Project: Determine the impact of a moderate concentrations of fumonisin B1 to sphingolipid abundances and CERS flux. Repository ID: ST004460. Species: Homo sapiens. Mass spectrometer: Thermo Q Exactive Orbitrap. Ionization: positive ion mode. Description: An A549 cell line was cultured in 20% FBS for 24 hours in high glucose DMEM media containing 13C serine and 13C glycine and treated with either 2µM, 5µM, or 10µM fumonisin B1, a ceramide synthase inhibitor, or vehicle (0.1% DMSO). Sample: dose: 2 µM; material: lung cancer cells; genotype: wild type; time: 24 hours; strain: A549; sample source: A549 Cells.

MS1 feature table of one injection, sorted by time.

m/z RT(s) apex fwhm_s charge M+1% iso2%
564.507 636 3.4e5 12 - - -
873.660 636 3.3e5 9 - - -
777.585 636 2.7e5 7 - - -
686.182 636 2.3e5 5 - - -
828.253 636 1.7e5 13 - - -
681.428 637 6.5e5 4 1 43 -
698.454 637 3.3e5 4 - - -
888.557 637 3.2e5 5 - - -
1249.739 637 2.4e5 3 - - -
829.538 637 2.0e5 5 - - -
662.512 637 5.7e5 9 1 54 -
661.438 637 3.7e5 4 1 47 -
1735.088 637 3.2e5 5 1 105 85
592.320 637 3.0e5 5 - - -
1730.132 637 2.5e5 3 1 85 -
762.563 637 1.9e5 4 - - -
1228.761 637 1.6e5 4 - - -
428.352 637 1.5e5 3 - - -
929.513 638 9.6e5 7 1 54 -
1792.073 638 7.2e5 3 1 78 45
1638.086 638 6.5e5 4 1 75 56
1787.117 638 5.7e5 4 1 92 60
872.657 638 5.4e5 8 - - -
864.576 638 3.0e5 8 1 56 -
875.278 638 2.6e5 25 - - -
554.514 638 2.2e5 5 - - -
788.544 638 1.8e5 3 - - -
1814.052 638 1.8e5 3 1 109 67
760.303 638 1.7e5 18 - - -
580.470 638 1.6e5 5 - - -
634.481 638 1.2e6 5 1 35 -
751.522 638 1.1e6 9 - - -
563.503 638 8.3e5 13 - - -
923.504 638 5.0e5 6 1 78 32
1770.088 638 3.7e5 4 1 104 80
1660.066 638 2.8e5 4 1 76 52
1560.087 638 2.5e5 4 1 119 -
752.539 638 2.1e5 4 - - -
1649.069 638 1.7e5 6 - - -
1637.064 638 1.7e5 3 - - -
